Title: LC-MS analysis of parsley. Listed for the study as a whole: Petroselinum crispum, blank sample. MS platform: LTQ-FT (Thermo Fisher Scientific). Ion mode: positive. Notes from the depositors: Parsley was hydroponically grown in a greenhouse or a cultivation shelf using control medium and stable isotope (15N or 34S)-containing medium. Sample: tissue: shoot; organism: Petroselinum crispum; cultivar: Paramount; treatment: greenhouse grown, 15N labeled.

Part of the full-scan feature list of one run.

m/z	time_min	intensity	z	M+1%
605.114	53.33	2.9e4	1	37
444.150	53.37	5.1e4	1	19
637.244	53.41	2.8e4	1	33
468.317	53.41	2.4e4	1	26
451.290	53.45	2.7e4	1	25
768.495	53.63	2.3e4	1	38
393.265	53.70	2.7e4	2	35
442.265	53.84	6.7e4	1	20
479.155	53.91	4.0e4	1	28
415.278	53.95	2.7e4	2	52
805.219	54.09	3.4e4	1	47
865.348	54.09	3.1e4	1	50
879.292	54.16	2.3e4	1	46
672.192	54.20	5.4e4	1	36
797.193	54.20	5.0e4	1	36
623.264	54.20	3.1e4	1	41
437.291	54.27	2.9e4	2	43
418.207	54.31	2.2e4	1	21
595.145	54.42	2.9e4	1	39
707.182	54.42	2.3e4	1	38
598.271	54.45	5.5e4	1	25
635.197	54.49	8.6e4	1	32
801.224	54.53	3.4e4	1	46
459.304	54.56	3.0e4	2	41
665.171	54.64	3.0e4	1	30
550.322	54.74	3.5e4	1	28
526.228	54.82	6.1e4	1	28
509.202	54.82	4.4e4	1	28
951.350	54.82	3.4e4	1	41
685.177	54.96	6.9e4	1	31
537.291	54.96	5.5e4	1	29
554.317	54.96	4.3e4	1	29
473.144	54.99	2.8e4	-	-
837.245	55.03	2.5e4	1	55
754.462	55.03	2.2e4	1	33
1083.428	55.11	9.3e4	1	59
623.264	55.18	5.1e4	1	34
563.139	55.32	5.4e4	1	28
1005.266	55.47	3.4e4	1	58
655.166	55.57	1.2e5	1	35
951.351	55.57	7.4e4	1	46
747.251	55.68	8.1e4	1	39
634.195	55.68	2.7e4	1	39
471.150	55.72	7.4e4	1	27
617.170	55.72	3.6e4	1	47
581.602	55.72	2.4e4	-	-
526.213	55.72	2.3e4	-	-
1175.327	55.75	1.1e5	1	66
1192.355	55.75	1.0e5	1	67
1011.279	55.75	4.3e4	1	47
395.091	55.75	2.3e4	1	29
789.189	55.79	6.0e4	1	37
581.628	55.79	3.3e4	-	-
526.235	55.79	3.1e4	-	-
650.057	55.79	2.8e4	-	-
847.231	55.79	2.6e4	1	45
613.943	55.79	2.5e4	-	-
576.157	55.83	5.7e4	1	33
953.237	55.83	5.3e4	1	53
183.086	55.83	4.4e4	-	-
597.101	55.83	2.9e4	1	37
413.108	55.86	1.1e5	1	18
581.610	55.86	3.0e4	-	-
526.221	55.86	2.8e4	-	-
650.034	55.86	2.8e4	-	-
613.921	55.86	2.3e4	-	-
354.249	55.90	2.2e4	-	-
561.161	55.93	2.9e4	1	34
654.091	55.93	2.5e4	-	-
578.187	55.93	2.5e4	1	43
581.127	55.97	2.7e4	-	-
1048.309	56.01	4.9e4	1	50
821.250	56.11	3.2e4	1	43
418.207	56.15	3.2e4	1	26
787.209	56.15	2.3e4	1	45
496.313	56.18	2.3e4	1	14
1169.428	56.22	8.8e4	1	57
831.235	56.26	3.0e4	1	54
644.147	56.45	4.4e4	2	78
455.142	56.45	4.0e4	1	30
650.030	56.45	2.5e4	-	-
655.144	56.48	5.8e4	1	30
650.043	56.48	3.0e4	-	-
613.930	56.48	2.6e4	-	-
952.238	56.48	2.6e4	2	77
436.132	56.48	2.5e4	-	-
736.713	56.48	2.3e4	-	-
1250.318	56.52	5.0e4	1	62
636.161	56.52	4.1e4	2	55
690.648	56.52	3.3e4	-	-
634.232	56.52	2.6e4	1	26
639.170	56.55	5.5e4	1	33
923.285	56.55	4.9e4	1	76
183.086	56.55	4.2e4	-	-
1069.266	56.55	3.9e4	1	56
723.216	56.55	3.2e4	-	-
649.214	56.59	1.1e5	1	28
494.167	56.59	6.6e4	1	27
650.017	56.59	5.0e4	-	-
1297.483	56.59	3.4e4	1	58
680.301	56.59	3.3e4	-	-
1105.012	56.59	2.8e4	-	-
307.103	56.59	2.7e4	-	-
1357.410	56.59	2.5e4	1	86
1337.384	56.59	2.4e4	1	66
599.177	56.59	2.4e4	-	-
887.264	56.59	2.4e4	-	-
471.141	56.62	6.1e4	1	21
271.081	56.62	5.7e4	-	-
1106.355	56.66	6.5e4	1	65
634.178	56.66	2.9e4	-	-
662.246	56.66	2.7e4	-	-
552.536	56.66	2.3e4	-	-
581.610	56.69	7.0e4	-	-
526.220	56.69	6.1e4	-	-
650.031	56.69	4.9e4	-	-
613.918	56.69	4.5e4	-	-
690.657	56.69	3.7e4	-	-
599.177	56.69	2.7e4	-	-
1299.367	56.69	2.5e4	-	-
865.242	56.72	6.6e4	1	42
491.175	56.72	3.5e4	-	-
453.122	56.72	2.7e4	-	-
617.154	56.72	2.5e4	-	-
519.114	56.72	2.5e4	-	-
442.025	56.72	2.5e4	-	-
409.282	56.72	2.3e4	-	-
1241.323	56.76	3.2e4	1	71
1105.029	56.76	2.9e4	-	-
1048.311	56.78	1.0e5	1	57
650.007	56.78	5.1e4	-	-
526.196	56.78	4.0e4	-	-
479.155	56.78	3.7e4	-	-
480.446	56.78	3.2e4	-	-
613.893	56.78	3.1e4	-	-
1405.370	56.78	2.6e4	-	-
310.100	56.78	2.2e4	-	-
420.223	56.78	2.2e4	-	-
581.600	56.82	7.2e4	-	-
526.210	56.82	6.7e4	-	-
650.022	56.82	6.0e4	-	-
613.905	56.82	5.3e4	-	-
736.688	56.82	4.9e4	-	-
552.519	56.82	4.1e4	-	-
409.277	56.82	2.3e4	-	-
381.054	56.82	2.3e4	-	-
480.454	56.85	4.3e4	-	-
644.155	56.85	3.0e4	-	-
359.076	56.85	2.7e4	-	-
703.188	56.85	2.6e4	1	66
409.285	56.85	2.4e4	-	-
519.114	56.85	2.4e4	-	-
971.248	56.85	2.3e4	1	67
559.117	56.89	3.3e4	1	51
626.144	56.89	2.3e4	-	-
395.090	56.92	1.1e5	1	33
789.132	56.92	4.0e4	-	-
935.226	56.92	3.3e4	-	-
1121.297	56.92	3.0e4	-	-
1155.241	56.92	2.9e4	-	-
398.105	56.92	2.5e4	-	-
619.185	56.92	2.2e4	-	-
1184.285	56.95	1.1e5	1	42
1347.329	56.95	7.8e4	1	83
581.619	56.95	7.4e4	-	-
526.229	56.95	6.9e4	-	-
183.086	56.95	4.0e4	-	-
1118.174	56.95	3.2e4	-	-
413.092	56.95	3.2e4	-	-
526.237	56.95	2.8e4	-	-
650.058	56.95	2.3e4	-	-
359.076	56.95	2.2e4	-	-
1004.595	56.95	2.2e4	-	-
576.157	56.99	1.1e5	1	35
650.040	56.99	6.6e4	-	-
613.927	56.99	5.8e4	-	-
480.469	56.99	5.2e4	-	-
413.101	56.99	4.9e4	1	31
736.708	56.99	4.7e4	-	-
552.538	56.99	4.3e4	-	-
442.032	56.99	3.3e4	-	-
409.290	56.99	2.9e4	-	-
789.330	56.99	2.8e4	-	-
576.187	56.99	2.4e4	1	32
381.063	56.99	2.4e4	-	-
502.308	56.99	2.4e4	-	-
1117.222	57.02	1.2e5	1	57
604.204	57.02	4.9e4	1	34
581.127	57.02	4.9e4	2	58
395.085	57.02	4.3e4	-	-
576.142	57.02	3.4e4	-	-
1139.267	57.02	3.1e4	1	49
396.086	57.02	2.5e4	-	-
590.187	57.02	2.3e4	-	-
789.158	57.05	1.0e5	1	37
395.090	57.05	1.0e5	1	36
625.141	57.05	6.3e4	-	-
607.130	57.05	6.2e4	-	-
1137.321	57.05	6.0e4	-	-
1117.172	57.05	4.3e4	-	-
